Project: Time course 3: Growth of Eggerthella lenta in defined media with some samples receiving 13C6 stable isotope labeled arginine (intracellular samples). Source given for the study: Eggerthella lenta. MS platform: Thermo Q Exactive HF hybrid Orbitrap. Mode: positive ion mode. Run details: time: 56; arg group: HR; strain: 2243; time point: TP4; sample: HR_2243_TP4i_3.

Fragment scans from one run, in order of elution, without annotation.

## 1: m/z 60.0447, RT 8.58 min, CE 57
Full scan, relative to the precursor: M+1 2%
60.0447 ... 1000

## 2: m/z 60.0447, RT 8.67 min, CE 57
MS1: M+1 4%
52.0689 ... 9
60.0447 ... 1000

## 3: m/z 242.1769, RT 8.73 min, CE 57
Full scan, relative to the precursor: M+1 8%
74.0787 ... 1000
121.0876 ... 244
122.0967 ... 442
242.1768 ... 257

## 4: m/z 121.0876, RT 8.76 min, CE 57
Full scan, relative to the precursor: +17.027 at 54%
74.0787 ... 1000
121.0876 ... 127

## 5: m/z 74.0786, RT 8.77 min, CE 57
56.0125 ... 6
56.0496 ... 5
57.0524 ... 6
72.0630 ... 16
74.0787 ... 1000

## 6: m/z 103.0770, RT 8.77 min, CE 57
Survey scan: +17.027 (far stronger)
50.0976 ... 461
57.3619 ... 453
68.3940 ... 428
75.3840 ... 401
79.0543 ... 819
95.0492 ... 1000

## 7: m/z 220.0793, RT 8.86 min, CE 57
91.0545 ... 242
152.8188 ... 146
200.1579 ... 152
220.0806 ... 1000

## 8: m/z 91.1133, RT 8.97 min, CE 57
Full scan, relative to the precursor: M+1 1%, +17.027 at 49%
56.0126 ... 9
74.0868 ... 87
91.1133 ... 1000

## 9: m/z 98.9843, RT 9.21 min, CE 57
98.9843 ... 1000
99.0553 ... 8
99.0918 ... 8

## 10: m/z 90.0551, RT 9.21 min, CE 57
72.0808 ... 1000
90.0548 ... 669

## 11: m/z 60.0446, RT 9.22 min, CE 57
55.5163 ... 12
60.0446 ... 1000

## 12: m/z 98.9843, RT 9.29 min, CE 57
98.9843 ... 1000
99.0920 ... 5

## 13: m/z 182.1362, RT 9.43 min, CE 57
61.0592 ... 97
62.0563 ... 175
74.0787 ... 1000
75.0757 ... 214
75.0848 ... 62
76.0943 ... 23
118.0877 ... 78
121.0876 ... 148
122.0843 ... 35
135.1144 ... 29
136.1112 ... 55
165.0966 ... 107
165.1102 ... 27
182.1358 ... 257

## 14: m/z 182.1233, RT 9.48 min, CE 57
61.0592 ... 73
62.0563 ... 144
74.0787 ... 1000
75.0627 ... 24
75.0758 ... 171
75.0849 ... 41
76.0945 ... 20
118.0879 ... 161
119.0720 ... 22
120.1034 ... 29
121.0876 ... 130
122.0843 ... 33
135.1147 ... 31
136.1112 ... 39
165.0969 ... 210

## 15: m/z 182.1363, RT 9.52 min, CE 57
61.0593 ... 67
62.0562 ... 124
72.9373 ... 24
74.0787 ... 1000
75.0629 ... 24
75.0758 ... 153
75.0848 ... 41
113.9638 ... 24
118.0879 ... 182
119.0721 ... 29
120.1036 ... 38
121.0875 ... 112
122.0844 ... 23
135.1146 ... 29
136.1111 ... 33
165.0968 ... 265
182.1361 ... 186

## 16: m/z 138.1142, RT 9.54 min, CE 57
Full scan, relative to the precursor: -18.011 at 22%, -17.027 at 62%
74.0787 ... 1000
120.1036 ... 21
121.0876 ... 186

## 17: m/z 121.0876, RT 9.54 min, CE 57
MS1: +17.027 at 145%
74.0787 ... 1000
121.0876 ... 126

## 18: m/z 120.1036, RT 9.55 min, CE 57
73.0753 ... 117
74.0787 ... 1000
102.0930 ... 48
120.1036 ... 88

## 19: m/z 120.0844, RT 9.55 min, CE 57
73.0754 ... 116
74.0787 ... 1000
102.0930 ... 47

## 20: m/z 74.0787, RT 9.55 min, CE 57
72.0631 ... 20
74.0787 ... 1000

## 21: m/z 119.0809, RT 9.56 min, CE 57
72.0720 ... 82
73.0753 ... 1000
74.0787 ... 510
91.0543 ... 24
101.0897 ... 61

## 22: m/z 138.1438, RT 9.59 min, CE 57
74.0787 ... 1000
120.1034 ... 33
121.0876 ... 207

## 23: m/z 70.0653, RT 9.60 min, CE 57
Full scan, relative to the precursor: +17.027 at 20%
68.0497 ... 22
70.0653 ... 1000

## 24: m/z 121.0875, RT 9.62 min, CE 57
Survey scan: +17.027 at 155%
74.0787 ... 1000
121.0876 ... 133

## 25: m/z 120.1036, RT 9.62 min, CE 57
73.0753 ... 114
74.0787 ... 1000
102.0928 ... 58
120.1035 ... 110

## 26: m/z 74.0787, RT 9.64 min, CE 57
72.0631 ... 21
74.0787 ... 1000

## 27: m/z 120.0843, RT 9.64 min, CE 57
73.0753 ... 95
74.0787 ... 1000
102.0930 ... 47
120.0834 ... 20

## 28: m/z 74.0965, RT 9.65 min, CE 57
72.0631 ... 151
74.0965 ... 1000

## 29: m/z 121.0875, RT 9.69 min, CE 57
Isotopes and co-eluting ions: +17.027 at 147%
74.0787 ... 1000
121.0876 ... 147

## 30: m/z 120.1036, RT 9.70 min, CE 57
73.0754 ... 95
74.0787 ... 1000
102.0930 ... 41
120.1036 ... 87

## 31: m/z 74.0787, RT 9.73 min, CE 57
56.0498 ... 18
57.0338 ... 7
72.0630 ... 19
74.0787 ... 1000

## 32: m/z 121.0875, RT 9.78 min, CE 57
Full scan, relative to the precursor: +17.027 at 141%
74.0787 ... 1000
121.0876 ... 117

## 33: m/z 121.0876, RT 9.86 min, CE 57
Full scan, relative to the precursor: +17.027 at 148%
74.0787 ... 1000
121.0876 ... 130

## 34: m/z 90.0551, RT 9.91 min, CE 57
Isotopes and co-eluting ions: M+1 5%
72.0809 ... 1000
90.0554 ... 393

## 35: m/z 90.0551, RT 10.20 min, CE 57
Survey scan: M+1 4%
72.0806 ... 1000

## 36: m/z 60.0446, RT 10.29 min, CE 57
54.4485 ... 10
57.8942 ... 10
60.0447 ... 1000

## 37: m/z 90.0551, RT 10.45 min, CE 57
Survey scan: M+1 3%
72.0810 ... 1000

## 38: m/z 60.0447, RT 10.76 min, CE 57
60.0447 ... 1000
60.0811 ... 56
60.0840 ... 9

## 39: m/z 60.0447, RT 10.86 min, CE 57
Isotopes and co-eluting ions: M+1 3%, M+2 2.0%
50.1845 ... 11
60.0447 ... 1000

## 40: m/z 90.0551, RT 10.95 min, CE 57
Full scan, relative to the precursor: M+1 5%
72.0809 ... 1000
90.0551 ... 526

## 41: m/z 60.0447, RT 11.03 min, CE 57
60.0447 ... 1000
60.0810 ... 63

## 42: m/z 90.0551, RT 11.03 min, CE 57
72.0810 ... 1000
90.0551 ... 427

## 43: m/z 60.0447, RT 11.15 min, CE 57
55.8967 ... 8
60.0447 ... 1000

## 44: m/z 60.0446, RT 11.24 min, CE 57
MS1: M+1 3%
59.9621 ... 9
60.0447 ... 1000
60.0559 ... 130
60.0811 ... 68
60.1530 ... 10

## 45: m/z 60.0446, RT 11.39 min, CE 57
52.9366 ... 9
60.0447 ... 1000

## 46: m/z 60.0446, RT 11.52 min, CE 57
53.9095 ... 9
60.0447 ... 1000

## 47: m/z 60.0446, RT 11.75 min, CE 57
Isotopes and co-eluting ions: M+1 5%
56.9072 ... 10
60.0447 ... 1000

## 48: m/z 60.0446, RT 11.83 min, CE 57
60.0447 ... 1000
60.0810 ... 87

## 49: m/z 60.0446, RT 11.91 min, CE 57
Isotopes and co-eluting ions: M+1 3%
60.0447 ... 1000
60.0810 ... 71
